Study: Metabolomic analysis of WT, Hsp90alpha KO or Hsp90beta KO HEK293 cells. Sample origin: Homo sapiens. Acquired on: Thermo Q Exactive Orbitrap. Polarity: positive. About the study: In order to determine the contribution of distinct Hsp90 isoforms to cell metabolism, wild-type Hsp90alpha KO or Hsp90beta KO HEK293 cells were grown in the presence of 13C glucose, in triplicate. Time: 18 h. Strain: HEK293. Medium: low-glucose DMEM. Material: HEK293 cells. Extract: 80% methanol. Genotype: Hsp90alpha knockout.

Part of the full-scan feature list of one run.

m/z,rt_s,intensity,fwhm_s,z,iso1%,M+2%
206.077,685,8.3e4,51,-,-,-
581.162,685,7.6e4,12,-,-,-
493.091,685,4.3e4,9,-,-,-
758.212,685,3.6e4,9,-,-,-
493.122,686,2.9e5,18,1,13,-
232.140,686,2.4e5,20,-,-,-
623.159,686,1.7e5,11,-,-,-
263.049,686,5.2e4,13,-,-,-
116.034,687,4.2e5,5,-,-,-
99.055,687,8.3e4,13,-,-,-
282.118,687,8.1e4,39,-,-,-
159.076,687,7.4e4,12,-,-,-
93.065,687,7.3e4,7,-,-,-
365.112,687,6.6e4,13,-,-,-
521.124,687,3.6e4,8,-,-,-
489.114,689,2.7e5,13,1,29,-
274.068,689,1.7e5,11,-,-,-
208.092,689,1.1e5,13,-,-,-
412.041,689,8.4e4,12,-,-,-
666.130,689,7.3e4,9,-,-,-
158.037,689,7.0e4,8,-,-,-
172.152,689,6.8e4,30,-,-,-
113.071,689,6.5e4,15,-,-,-
148.110,689,6.3e4,7,-,-,-
171.113,690,4.1e5,52,-,-,-
134.063,690,3.4e5,4,-,-,-
121.668,690,3.1e5,5,-,-,-
74.023,690,2.9e5,6,-,-,-
309.129,690,2.8e5,35,-,-,-
130.046,690,2.8e5,7,-,-,-
129.066,690,2.7e5,5,-,-,-
369.143,690,2.6e5,6,-,-,-
664.115,690,2.6e5,5,-,-,-
176.103,690,2.6e5,5,-,-,-
165.051,690,2.5e5,49,-,-,-
150.073,690,2.5e5,9,-,-,-
395.160,690,2.4e5,5,-,-,-
258.110,690,2.4e5,5,-,-,-
202.180,690,2.4e5,12,-,-,-
531.136,690,2.3e5,6,-,-,-
194.084,690,2.3e5,22,-,-,-
184.007,690,2.2e5,7,-,-,-
86.051,690,2.1e5,12,-,-,-
206.152,690,1.9e5,5,-,-,-
184.316,690,1.8e5,5,-,-,-
184.138,690,1.8e5,6,-,-,-
170.092,690,1.6e5,8,-,-,-
111.055,690,1.6e5,59,-,-,-
86.353,690,1.6e5,4,-,-,-
167.048,690,1.3e5,5,-,-,-
333.060,690,1.1e5,7,-,-,-
182.081,690,1.1e5,7,-,-,-
184.105,690,1.0e5,7,-,-,-
247.166,690,9.8e4,4,-,-,-
180.087,690,9.8e4,5,-,-,-
136.076,690,9.6e4,15,-,-,-
192.024,690,5.6e4,12,-,-,-
75.100,690,4.4e4,30,-,-,-
149.082,690,3.9e4,11,-,-,-
148.092,690,3.7e4,11,-,-,-
400.146,690,3.5e4,14,-,-,-
117.074,690,3.1e4,8,-,-,-
120.056,690,3.0e4,8,-,-,-
768.122,691,3.3e5,17,1,37,-
106.050,691,2.8e5,24,-,-,-
86.060,691,1.3e5,377,-,-,-
194.117,691,1.1e5,6,-,-,-
352.054,691,8.3e4,17,-,-,-
215.157,691,7.6e4,9,-,-,-
146.081,691,6.7e4,18,-,-,-
338.058,691,6.1e4,7,-,-,-
296.117,691,6.0e4,14,-,-,-
339.092,691,6.0e4,8,-,-,-
115.050,691,5.7e4,11,-,-,-
281.098,692,1.9e5,9,-,-,-
346.047,692,1.5e5,19,-,-,-
178.008,692,1.4e5,12,-,-,-
427.132,692,1.3e5,11,-,-,-
421.112,692,1.3e5,9,-,-,-
452.187,692,1.0e5,14,-,-,-
110.071,692,9.8e4,29,-,-,-
170.042,692,9.6e4,19,-,-,-
109.084,692,9.6e4,23,-,-,-
319.044,692,8.1e4,7,-,-,-
201.087,692,7.8e4,11,-,-,-
487.179,692,6.2e4,8,-,-,-
177.032,692,5.5e4,15,-,-,-
226.101,693,1.6e5,24,-,-,-
135.042,693,1.5e5,12,-,-,-
204.134,693,1.2e5,14,-,-,-
451.167,693,1.1e5,12,-,-,-
101.071,693,1.0e5,278,-,-,-
173.092,693,6.1e4,25,-,-,-
790.103,693,6.1e4,8,-,-,-
267.082,693,6.0e4,5,-,-,-
306.129,693,5.2e4,15,-,-,-
94.053,693,5.1e4,9,-,-,-
326.095,694,1.6e5,7,-,-,-
170.096,694,9.0e4,359,-,-,-
288.138,694,7.4e4,15,-,-,-
